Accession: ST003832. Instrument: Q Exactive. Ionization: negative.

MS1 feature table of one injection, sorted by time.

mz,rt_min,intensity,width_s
890.561,1.53,8.8e4,23
790.533,1.53,8.5e4,21
804.583,1.53,8.3e4,27
297.154,1.53,8.0e4,12
874.625,1.53,7.9e4,41
91.178,1.53,7.6e4,36
832.577,1.53,7.6e4,27
294.983,1.53,6.9e4,21
253.218,1.53,6.5e4,15
779.571,1.53,6.3e4,23
313.079,1.53,6.2e4,15
671.468,1.53,5.9e4,17
94.069,1.53,5.3e4,8
700.506,1.53,5.2e4,27
852.585,1.53,5.2e4,20
279.234,1.53,3.8e4,17
281.249,1.55,3.0e5,17
269.249,1.55,5.2e4,20
842.565,1.55,4.5e5,26
369.982,1.55,2.1e5,11
388.157,1.55,8.8e4,15
840.549,1.55,6.8e4,23
834.592,1.55,5.9e4,36
816.546,1.55,5.9e4,29
248.081,1.57,8.6e4,12
447.136,1.58,2.2e5,14
806.598,1.58,1.5e5,39
778.568,1.58,1.2e5,27
336.328,1.58,1.2e5,14
826.566,1.58,7.6e4,24
850.618,1.58,6.6e4,62
823.589,1.58,6.4e4,36
761.554,1.58,6.2e4,27
227.202,1.60,1.9e5,20
469.366,1.60,6.9e4,14
294.180,1.60,5.6e4,47
205.160,1.60,1.1e5,78
699.502,1.60,8.5e4,24
241.218,1.60,8.4e4,15
699.567,1.60,5.5e4,19
211.135,1.60,4.5e4,21
817.549,1.60,3.9e4,21
616.475,1.62,5.3e4,31
763.569,1.63,4.2e5,36
239.060,1.63,1.4e5,19
765.576,1.63,6.0e4,30
193.091,1.63,5.5e4,12
267.161,1.63,4.0e4,10
269.140,1.65,2.5e5,12
223.029,1.66,6.5e4,25
764.571,1.68,1.8e5,33
860.618,1.68,9.7e4,36
185.155,1.68,9.4e4,41
213.187,1.68,4.9e4,44
270.208,1.71,8.2e4,11
253.145,1.71,5.1e4,12
498.290,1.72,8.5e4,35
165.041,1.76,3.6e5,35
584.360,1.76,1.3e5,20
861.621,1.76,5.7e4,30
289.102,1.78,2.4e5,14
556.328,1.78,5.3e4,20
482.256,1.78,4.4e4,38
582.344,1.78,4.3e4,20
465.107,1.88,1.6e5,42
790.555,1.91,4.6e4,40
464.111,2.00,4.5e4,37
135.945,2.06,1.8e5,262
226.182,2.09,7.0e4,58
437.112,2.14,3.9e4,14
448.308,2.19,6.3e4,35
228.161,2.24,1.1e5,34
481.102,2.26,4.2e5,49
480.105,2.26,1.1e5,23
420.084,2.33,2.7e5,22
422.084,2.33,1.8e5,21
404.090,2.34,2.0e5,24
308.235,2.34,5.6e4,41
453.108,2.39,1.5e5,48
398.231,2.39,5.0e4,23
849.163,2.39,4.7e4,11
508.118,2.39,4.3e4,40
163.077,2.39,4.1e4,41
193.026,2.42,8.8e4,37
258.922,2.44,1.2e5,59
134.048,2.44,4.7e4,56
257.925,2.44,3.7e4,34
129.056,2.47,2.2e5,52
177.031,2.47,7.6e4,35
172.958,2.49,1.3e5,67
198.955,2.49,1.2e5,75
298.914,2.49,4.5e4,29
153.031,2.52,5.8e4,46
213.964,2.52,4.8e4,40
911.199,2.54,6.7e4,32
300.084,2.54,5.6e4,33
254.699,2.54,3.9e4,14
483.397,2.54,3.7e4,7
173.057,2.57,4.9e4,38
220.937,2.57,4.2e4,23
587.092,2.61,2.4e5,51
586.096,2.61,1.2e5,50
155.083,2.62,8.0e4,35
433.081,2.62,7.5e4,35
197.057,2.65,5.1e4,77
103.004,2.67,4.2e4,11
448.079,2.69,4.1e4,27
205.055,2.70,9.6e4,41
169.062,2.70,7.5e4,65
272.042,2.72,2.8e5,26
91.022,2.72,3.2e5,86
449.076,2.72,2.0e5,26
466.090,2.72,1.8e5,23
125.036,2.72,1.5e5,40
192.067,2.72,1.4e5,40
989.232,2.72,1.2e5,29
138.020,2.72,9.9e4,161
509.113,2.72,8.9e4,44
927.193,2.72,5.9e4,32
988.235,2.72,5.9e4,26
567.101,2.72,5.5e4,23
85.013,2.72,5.1e4,38
555.067,2.72,4.2e4,20
417.097,2.75,3.9e4,19
232.047,2.77,3.8e4,34
486.125,2.80,9.1e4,58
483.088,2.80,7.9e4,32
308.026,2.80,6.8e4,27
240.029,2.82,4.4e4,17
395.102,2.82,2.4e5,20
190.055,2.82,1.8e5,18
186.041,2.82,1.4e5,61
138.020,2.82,8.0e4,8
386.004,2.82,6.9e4,23
393.086,2.84,4.9e4,13
101.061,2.85,2.2e5,47
417.085,2.85,5.7e4,24
122.033,2.85,4.1e4,24
169.088,2.85,3.8e4,29
102.020,2.87,1.4e5,38
928.212,2.87,7.7e4,23
394.105,2.87,7.6e4,16
183.030,2.87,4.1e4,50
507.079,2.87,3.9e4,18
445.079,2.89,7.6e4,20
419.065,2.90,3.4e5,38
418.081,2.90,2.4e5,22
929.209,2.90,1.9e5,17
390.074,2.90,1.8e5,45
897.183,2.90,1.1e5,18
957.206,2.90,7.2e4,36
155.047,2.90,7.1e4,21
231.032,2.90,5.4e4,23
896.186,2.90,5.0e4,21
975.216,2.90,4.3e4,23
232.925,2.90,3.9e4,6
548.107,2.92,1.1e5,21
131.035,2.92,2.1e5,32
869.189,2.92,1.3e5,14
439.091,2.92,1.1e5,24
915.193,2.92,6.6e4,18
527.069,2.92,6.5e4,16
868.193,2.92,6.2e4,12
112.004,2.92,5.8e4,51
100.041,2.92,5.3e4,72
547.110,2.92,4.3e4,15
367.090,2.95,1.2e5,18
309.010,2.95,9.1e4,23
418.069,2.95,7.8e4,40
353.050,3.00,1.5e5,18
143.035,3.00,1.0e5,69
105.936,3.00,5.2e4,41
434.064,3.00,4.7e4,39
123.902,3.03,1.1e5,50
379.053,3.03,1.1e5,36
186.114,3.03,5.7e4,23
130.015,3.03,4.6e4,74
151.040,3.03,4.5e4,65
172.026,3.03,4.0e4,72
436.064,3.03,3.8e4,14
187.025,3.05,4.0e5,29
130.931,3.05,1.7e5,35
196.062,3.05,1.2e5,21
114.936,3.05,1.1e5,42
243.063,3.05,7.8e4,28
176.039,3.05,7.7e4,18
257.031,3.05,5.8e4,18
116.935,3.05,5.4e4,29
125.900,3.05,4.3e4,6
169.088,3.05,4.0e4,8
144.111,3.05,3.8e4,35
132.930,3.08,8.6e4,29
159.030,3.08,5.1e4,60
184.026,3.08,4.3e4,58
565.124,3.10,2.5e5,26
435.060,3.10,1.8e5,53
283.058,3.10,8.7e4,18
244.047,3.10,3.7e5,17
256.047,3.10,1.5e5,42
564.128,3.10,6.0e4,24
220.179,3.10,5.8e4,11
239.076,3.10,4.6e4,13
214.036,3.10,4.4e4,51
168.031,3.13,6.0e4,89
186.018,3.13,5.2e4,15
132.868,3.13,4.2e4,44
238.073,3.15,3.5e5,18
174.041,3.15,2.0e5,39
641.159,3.17,4.1e4,12
253.020,3.18,7.5e4,20
203.068,3.18,4.8e4,35
307.085,3.20,1.4e5,15
119.035,3.20,1.3e5,24
365.038,3.20,9.7e4,20
362.091,3.20,7.4e4,9
185.057,3.20,7.2e4,41
254.079,3.20,6.9e4,24
306.089,3.20,4.7e4,6
122.025,3.20,4.0e4,36
125.900,3.20,4.0e4,15
175.042,3.20,3.9e4,20
94.030,3.20,3.7e4,18
182.046,3.23,6.8e4,29
271.058,3.23,5.6e4,39
293.069,3.23,5.0e4,16
199.073,3.23,4.8e4,32
389.090,3.23,4.2e4,23
218.031,3.23,4.0e4,15
140.036,3.23,3.8e4,44
334.084,3.25,1.3e5,12
162.013,3.25,9.9e4,24
126.020,3.25,4.9e4,68
390.086,3.27,1.6e5,16
434.076,3.27,6.8e4,20
137.036,3.28,6.3e4,54
75.009,3.30,4.0e5,8
87.045,3.30,1.5e5,33
269.031,3.30,1.5e5,26
154.015,3.30,7.7e4,44
194.058,3.30,4.4e4,21
85.030,3.33,4.7e5,33
127.004,3.33,3.7e5,47
425.059,3.33,2.5e5,21
378.074,3.33,2.3e5,20
188.021,3.33,1.5e5,20
406.069,3.33,1.4e5,19
189.005,3.33,8.5e4,23
336.084,3.33,7.9e4,13
436.092,3.33,7.8e4,41
151.052,3.33,6.3e4,63
183.013,3.33,4.7e4,18
809.165,3.33,4.0e4,8
210.983,3.33,3.9e4,21
320.068,3.35,4.4e4,24
202.013,3.35,4.1e5,23
212.057,3.35,2.0e5,26
121.041,3.35,1.5e5,55
167.047,3.35,8.5e4,45
160.026,3.35,4.4e4,6
316.068,3.37,6.5e4,24
229.036,3.37,4.2e4,18
426.062,3.38,4.8e4,17
124.041,3.38,4.0e4,30
154.999,3.38,3.9e4,23
258.062,3.40,1.3e5,24
111.057,3.40,1.1e5,23
203.037,3.40,7.2e4,76
168.067,3.40,5.8e4,26
228.052,3.43,3.4e5,23
87.009,3.43,2.8e5,57
135.057,3.43,2.2e5,54
406.081,3.43,7.3e4,21
145.020,3.43,4.9e4,9
145.061,3.43,4.3e4,20
122.033,3.43,4.0e4,24
202.036,3.43,3.9e4,29
266.016,3.43,3.8e4,16
131.024,3.45,5.7e4,52
129.016,3.45,3.8e4,8
145.010,3.48,4.9e4,6
203.003,3.50,1.1e5,17
145.021,3.50,4.1e4,8
184.062,3.50,4.1e4,15
275.041,3.52,1.3e5,39
321.064,3.53,1.7e5,33
915.193,3.53,6.7e4,42
183.078,3.53,6.5e4,72
133.015,3.55,4.2e5,78
268.047,3.55,2.2e5,36
385.064,3.55,1.1e5,20
376.071,3.55,6.7e4,25
185.010,3.55,6.1e4,24
507.118,3.55,5.8e4,27
129.015,3.55,4.7e4,36
266.999,3.57,5.4e4,27
317.053,3.57,4.1e4,29
103.999,3.58,5.0e4,51
236.005,3.60,1.7e5,25
176.029,3.60,4.1e4,8
348.030,3.60,3.9e4,44
277.057,3.60,3.8e4,12
287.089,3.62,5.1e4,20
220.047,3.63,8.8e4,36
337.042,3.63,4.6e4,29
145.010,3.63,4.1e4,11
122.025,3.63,4.1e4,15
274.057,3.63,4.1e4,32
83.014,3.68,3.7e5,93
155.072,3.68,5.6e4,21
473.073,3.70,9.5e4,27
491.084,3.70,7.9e4,33
458.061,3.70,4.4e4,22
869.189,3.73,1.5e5,31
199.025,3.73,5.8e4,51
974.219,3.73,4.9e4,17
281.079,3.73,4.5e4,30
146.025,3.73,4.2e4,15
171.030,3.73,4.1e4,6
963.205,3.73,4.0e4,10
573.077,3.75,1.0e5,36
245.031,3.78,4.0e5,25
123.057,3.78,2.8e5,42
459.057,3.78,1.3e5,25
115.040,3.78,1.1e5,52
975.216,3.78,7.5e4,31
977.174,3.78,5.0e4,16
210.983,3.78,4.2e4,23
145.021,3.78,3.9e4,6
261.026,3.78,3.7e4,21
129.031,3.80,3.6e5,20
153.067,3.80,3.1e5,36
347.027,3.80,2.4e5,57
960.205,3.80,1.3e5,31
168.082,3.80,3.8e4,6
469.074,3.82,7.4e4,37
155.083,3.83,1.6e5,19
224.044,3.83,7.9e4,13
836.166,3.83,6.9e4,25
82.030,3.83,5.8e4,21
246.034,3.83,5.1e4,19
961.201,3.85,2.4e5,34
294.994,3.85,1.1e5,42
351.058,3.85,1.1e5,28
112.041,3.85,5.4e4,27
562.088,3.85,5.4e4,30
871.147,3.85,5.2e4,13
447.058,3.85,4.6e4,24
996.274,3.85,4.5e4,13
225.052,3.87,8.0e4,16
943.191,3.88,1.2e5,31
795.151,3.88,7.8e4,28
751.151,3.88,7.5e4,21
163.016,3.90,1.4e5,19
837.163,3.90,1.3e5,21
891.244,3.90,9.8e4,27
134.048,3.90,7.0e4,13
942.194,3.90,6.2e4,28
809.165,3.90,5.3e4,19
132.930,3.90,5.3e4,37
102.976,3.90,4.1e4,10
195.042,3.93,2.0e5,22
856.177,3.93,1.6e5,28
868.192,3.93,7.3e4,28
956.246,3.93,6.8e4,27
901.177,3.93,6.2e4,30
145.010,3.93,6.0e4,12
748.149,3.95,4.5e5,18
141.067,3.95,3.7e5,19
854.177,3.95,2.5e5,27
75.026,3.95,1.2e5,13
425.059,3.95,1.2e5,8
208.986,3.95,1.1e5,63
134.061,3.95,9.1e4,25
103.007,3.95,7.8e4,10
997.271,3.95,7.2e4,31
334.047,3.95,6.4e4,6
233.031,3.95,6.3e4,16
159.067,3.95,5.7e4,10
103.031,3.95,5.6e4,15
747.149,3.95,5.6e4,16
555.067,3.95,4.6e4,34
87.020,3.95,4.1e4,12
160.026,3.95,4.0e4,27
366.083,3.95,3.8e4,27
335.044,3.97,2.0e5,12
572.080,3.97,5.6e4,29
219.015,3.98,3.5e5,18
142.999,3.98,3.4e5,24
405.049,3.98,2.9e5,42
177.041,3.98,2.3e5,42
467.122,3.98,2.3e5,39
255.063,3.98,1.3e5,40
157.015,3.98,1.1e5,27
177.031,3.98,1.1e5,19
404.053,3.98,9.0e4,7
308.063,3.98,6.7e4,16
309.047,3.98,6.6e4,21
215.057,3.98,6.4e4,30
213.052,3.98,4.9e4,21
955.248,3.98,4.4e4,16
